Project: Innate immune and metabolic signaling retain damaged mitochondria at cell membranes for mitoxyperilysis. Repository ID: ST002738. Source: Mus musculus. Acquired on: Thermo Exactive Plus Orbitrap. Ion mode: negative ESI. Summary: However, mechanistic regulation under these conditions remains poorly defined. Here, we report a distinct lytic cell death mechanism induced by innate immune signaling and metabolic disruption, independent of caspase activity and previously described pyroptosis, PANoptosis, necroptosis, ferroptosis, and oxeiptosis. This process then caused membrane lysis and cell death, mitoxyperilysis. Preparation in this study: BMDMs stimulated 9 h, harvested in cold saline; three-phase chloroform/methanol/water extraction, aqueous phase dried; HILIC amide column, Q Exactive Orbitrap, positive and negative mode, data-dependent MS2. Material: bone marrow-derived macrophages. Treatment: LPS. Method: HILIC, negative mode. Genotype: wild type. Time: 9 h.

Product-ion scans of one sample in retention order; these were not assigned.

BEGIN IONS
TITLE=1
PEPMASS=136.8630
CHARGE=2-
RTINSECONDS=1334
59.0133 3
78.9588 1
92.9771 3
93.0345 2
94.9806 1
136.8629 100
END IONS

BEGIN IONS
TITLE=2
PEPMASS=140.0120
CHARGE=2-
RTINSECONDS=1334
59.0133 4
78.9588 100
140.0121 9
END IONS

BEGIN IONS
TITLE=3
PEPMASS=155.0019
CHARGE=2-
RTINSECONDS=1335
51.7063 6
52.4406 5
52.6199 6
59.0133 8
62.6648 6
78.9589 48
96.9697 100
99.3054 6
108.2332 6
111.0815 8
121.2443 6
136.9179 11
139.8924 25
172.9585 9
END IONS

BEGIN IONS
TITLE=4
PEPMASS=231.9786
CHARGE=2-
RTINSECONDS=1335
59.0133 100
187.9889 9
END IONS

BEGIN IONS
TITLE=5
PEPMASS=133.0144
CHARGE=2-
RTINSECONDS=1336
71.0135 47
72.9928 9
89.0243 8
115.0038 100
133.0144 47
END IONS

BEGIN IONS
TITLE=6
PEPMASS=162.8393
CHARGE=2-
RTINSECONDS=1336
98.6001 1
119.0504 2
121.6770 1
136.0516 1
144.9739 1
147.8927 1
162.8393 100
170.5913 1
182.7301 1
END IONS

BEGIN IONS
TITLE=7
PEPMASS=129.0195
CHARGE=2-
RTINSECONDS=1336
57.0340 8
59.0133 15
85.0293 100
129.0194 9
END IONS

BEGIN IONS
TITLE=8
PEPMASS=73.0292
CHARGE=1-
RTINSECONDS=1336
56.1225 1
73.0291 100
END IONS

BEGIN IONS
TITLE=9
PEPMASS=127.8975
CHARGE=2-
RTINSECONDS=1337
53.9239 1
59.3799 1
62.1520 1
63.9549 1
63.9571 1
66.0281 1
77.2494 1
81.2513 1
86.0245 1
98.5235 1
103.7544 1
111.0774 1
127.8975 100
137.5815 1
END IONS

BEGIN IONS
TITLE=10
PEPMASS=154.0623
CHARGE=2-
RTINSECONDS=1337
67.0297 2
72.0087 2
78.9588 9
80.0377 2
81.0454 2
93.0458 27
96.9696 3
108.0568 3
110.0723 9
117.6475 2
136.0517 9
137.0358 32
154.0624 100
155.6585 2
END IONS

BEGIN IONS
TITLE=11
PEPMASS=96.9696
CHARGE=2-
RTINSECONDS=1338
78.9588 100
96.9696 23
END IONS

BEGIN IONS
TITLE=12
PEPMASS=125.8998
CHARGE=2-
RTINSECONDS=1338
71.4321 1
125.8999 100
END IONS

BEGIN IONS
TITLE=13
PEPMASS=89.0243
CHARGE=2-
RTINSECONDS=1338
52.5790 1
56.6318 1
59.0132 2
71.0135 2
80.2921 1
83.4063 1
89.0243 100
93.2945 1
94.4134 1
END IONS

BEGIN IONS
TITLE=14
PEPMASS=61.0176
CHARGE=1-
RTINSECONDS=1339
61.0176 100
END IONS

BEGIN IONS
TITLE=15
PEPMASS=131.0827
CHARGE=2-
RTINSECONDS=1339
83.0612 1
85.0770 1
87.0450 3
91.6327 1
113.0722 1
131.0827 100
END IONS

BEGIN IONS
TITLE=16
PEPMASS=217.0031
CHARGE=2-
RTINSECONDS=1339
59.0133 100
96.9696 11
116.9344 4
174.9925 44
217.0034 8
END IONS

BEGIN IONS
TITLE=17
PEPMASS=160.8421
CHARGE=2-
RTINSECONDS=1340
59.0132 4
71.0134 1
73.0291 3
85.0294 1
91.1600 1
97.4836 1
99.0451 1
110.4356 1
116.9491 1
117.8453 1
122.8365 1
127.2309 1
145.8907 4
160.8423 100
END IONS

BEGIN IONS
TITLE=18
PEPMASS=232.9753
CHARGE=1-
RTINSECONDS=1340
59.0133 100
188.9857 6
END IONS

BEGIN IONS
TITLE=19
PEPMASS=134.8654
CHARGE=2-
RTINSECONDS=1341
75.0084 1
134.8655 100
END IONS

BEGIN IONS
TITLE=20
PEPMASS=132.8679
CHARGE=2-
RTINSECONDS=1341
71.0135 15
72.9927 3
89.0243 3
115.0037 38
132.8680 100
END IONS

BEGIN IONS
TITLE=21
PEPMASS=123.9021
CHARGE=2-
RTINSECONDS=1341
123.9022 100
END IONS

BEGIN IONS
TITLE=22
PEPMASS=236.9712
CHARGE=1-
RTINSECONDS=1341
59.0133 100
133.9682 9
177.9582 8
END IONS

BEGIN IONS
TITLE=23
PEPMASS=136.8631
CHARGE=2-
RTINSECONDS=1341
59.0133 3
78.9588 1
92.9771 2
93.0345 2
136.8629 100
END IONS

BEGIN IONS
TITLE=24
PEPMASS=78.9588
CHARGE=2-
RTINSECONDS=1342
62.9636 1
78.9588 100
END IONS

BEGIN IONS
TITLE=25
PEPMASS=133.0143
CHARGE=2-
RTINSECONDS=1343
71.0135 42
72.9928 8
89.0243 8
115.0038 100
133.0144 46
END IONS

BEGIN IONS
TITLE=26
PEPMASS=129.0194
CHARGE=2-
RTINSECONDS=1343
57.0340 5
59.0133 10
85.0293 100
85.0657 4
111.0452 5
129.0195 9
END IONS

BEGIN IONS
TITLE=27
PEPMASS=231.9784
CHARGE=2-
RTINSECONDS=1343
59.0133 100
187.9888 8
END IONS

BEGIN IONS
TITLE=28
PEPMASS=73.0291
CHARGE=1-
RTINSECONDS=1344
67.0421 1
67.6793 1
73.0292 100
END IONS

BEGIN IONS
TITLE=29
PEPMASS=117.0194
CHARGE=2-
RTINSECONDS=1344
59.0133 5
73.0291 100
99.0088 10
117.0194 26
END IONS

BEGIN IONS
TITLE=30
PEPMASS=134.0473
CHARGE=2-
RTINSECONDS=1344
72.0169 4
107.0364 5
116.0072 9
134.0474 100
END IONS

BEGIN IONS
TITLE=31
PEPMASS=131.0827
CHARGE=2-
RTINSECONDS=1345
65.3986 1
83.0613 1
85.0769 1
87.0450 1
113.0721 1
131.0827 100
END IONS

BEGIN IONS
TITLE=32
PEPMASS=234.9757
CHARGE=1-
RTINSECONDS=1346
59.0133 100
131.9728 9
175.9626 7
END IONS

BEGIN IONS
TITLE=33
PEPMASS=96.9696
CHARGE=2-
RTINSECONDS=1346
78.9588 100
96.9696 22
END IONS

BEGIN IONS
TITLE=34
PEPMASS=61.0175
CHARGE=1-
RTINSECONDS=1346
60.9926 1
61.0176 100
END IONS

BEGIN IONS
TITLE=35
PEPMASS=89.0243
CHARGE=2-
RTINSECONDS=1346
50.0831 1
52.4812 1
59.0134 1
60.0503 1
61.5306 1
71.0135 2
72.9926 1
73.3115 1
89.0243 100
91.6320 1
94.4122 1
100.9760 1
102.4996 1
108.3540 1
END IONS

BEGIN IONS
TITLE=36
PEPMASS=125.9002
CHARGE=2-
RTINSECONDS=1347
125.8999 100
END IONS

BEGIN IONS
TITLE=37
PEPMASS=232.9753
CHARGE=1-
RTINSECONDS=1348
59.0133 100
188.9857 7
END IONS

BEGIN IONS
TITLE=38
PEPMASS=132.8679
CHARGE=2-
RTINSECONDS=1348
71.0135 13
72.9928 3
89.0243 3
115.0038 34
132.8680 100
END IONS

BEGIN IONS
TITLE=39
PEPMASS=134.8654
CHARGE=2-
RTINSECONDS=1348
75.0085 1
134.8655 100
END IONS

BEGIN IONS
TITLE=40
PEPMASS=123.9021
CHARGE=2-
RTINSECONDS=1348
123.9021 100
124.0406 1
124.0518 1
END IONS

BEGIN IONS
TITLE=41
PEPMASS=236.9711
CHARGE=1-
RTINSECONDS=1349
59.0133 100
133.9682 7
177.9581 7
END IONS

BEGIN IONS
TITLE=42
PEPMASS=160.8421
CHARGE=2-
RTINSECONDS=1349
59.0132 1
73.0291 2
116.9178 1
145.8906 2
160.8423 100
END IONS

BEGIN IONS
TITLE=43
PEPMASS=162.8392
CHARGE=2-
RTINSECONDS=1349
119.0502 1
162.8393 100
END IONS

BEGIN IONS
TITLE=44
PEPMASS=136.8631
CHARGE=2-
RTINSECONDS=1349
59.0133 2
92.9771 2
93.0345 2
136.8629 100
END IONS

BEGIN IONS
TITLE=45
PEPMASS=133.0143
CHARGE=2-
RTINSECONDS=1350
71.0135 40
72.9928 9
89.0243 7
115.0038 100
133.0143 46
END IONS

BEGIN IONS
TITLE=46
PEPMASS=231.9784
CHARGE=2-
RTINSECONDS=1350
59.0133 100
187.9888 8
END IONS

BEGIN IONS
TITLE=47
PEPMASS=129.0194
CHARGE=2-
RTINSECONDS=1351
57.0341 9
59.0133 16
85.0293 100
85.0657 6
111.0452 7
129.0195 13
END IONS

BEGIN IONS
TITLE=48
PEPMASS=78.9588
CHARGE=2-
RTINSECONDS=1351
62.9636 1
78.9588 100
END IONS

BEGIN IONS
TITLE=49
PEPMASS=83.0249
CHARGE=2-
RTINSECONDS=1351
59.2091 1
63.8996 1
65.0140 4
65.9980 2
68.0012 6
68.0796 2
69.3738 1
80.1548 1
81.0345 2
83.0249 100
89.0024 1
91.8179 2
100.0945 1
101.3138 2
END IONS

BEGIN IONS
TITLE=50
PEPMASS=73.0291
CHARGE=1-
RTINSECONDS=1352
70.0932 1
73.0291 100
END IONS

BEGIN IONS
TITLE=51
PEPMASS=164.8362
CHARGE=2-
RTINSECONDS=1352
71.9964 1
74.2133 1
76.9987 1
85.8685 1
93.0344 1
118.9362 1
121.0297 2
121.0660 1
151.4252 1
156.9144 1
159.9341 1
164.8363 100
170.2472 1
174.8981 1
END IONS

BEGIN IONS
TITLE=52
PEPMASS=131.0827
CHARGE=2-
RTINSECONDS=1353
65.3994 1
83.0612 2
85.0769 1
87.0449 1
113.0722 1
131.0827 100
END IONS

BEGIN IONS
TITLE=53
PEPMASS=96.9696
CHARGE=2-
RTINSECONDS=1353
78.9588 100
96.9696 23
END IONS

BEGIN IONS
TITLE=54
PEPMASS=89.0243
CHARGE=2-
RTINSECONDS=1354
59.0132 5
60.9925 1
71.0134 1
79.7629 1
80.3841 1
81.2751 1
89.0243 100
104.0958 1
END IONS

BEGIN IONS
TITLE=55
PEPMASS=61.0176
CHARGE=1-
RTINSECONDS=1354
60.9880 1
61.0176 100
END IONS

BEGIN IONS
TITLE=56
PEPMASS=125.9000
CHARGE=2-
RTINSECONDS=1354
71.4315 1
125.8999 100
END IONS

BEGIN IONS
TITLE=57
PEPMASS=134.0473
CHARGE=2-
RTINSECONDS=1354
72.0168 2
107.0251 4
107.0365 8
116.0072 7
134.0474 100
END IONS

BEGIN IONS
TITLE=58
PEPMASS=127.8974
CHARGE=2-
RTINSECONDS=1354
64.4928 1
73.8046 1
84.2217 1
86.0244 3
93.0231 1
99.3148 1
101.5808 1
103.8684 1
107.8933 1
113.6793 1
127.8974 100
135.4284 1
147.8853 1
149.6460 1
END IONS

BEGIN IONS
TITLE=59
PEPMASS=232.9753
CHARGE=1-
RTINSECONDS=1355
59.0133 100
188.9857 6
END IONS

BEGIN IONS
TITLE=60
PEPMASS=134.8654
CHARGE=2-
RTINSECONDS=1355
75.0084 1
134.8655 100
END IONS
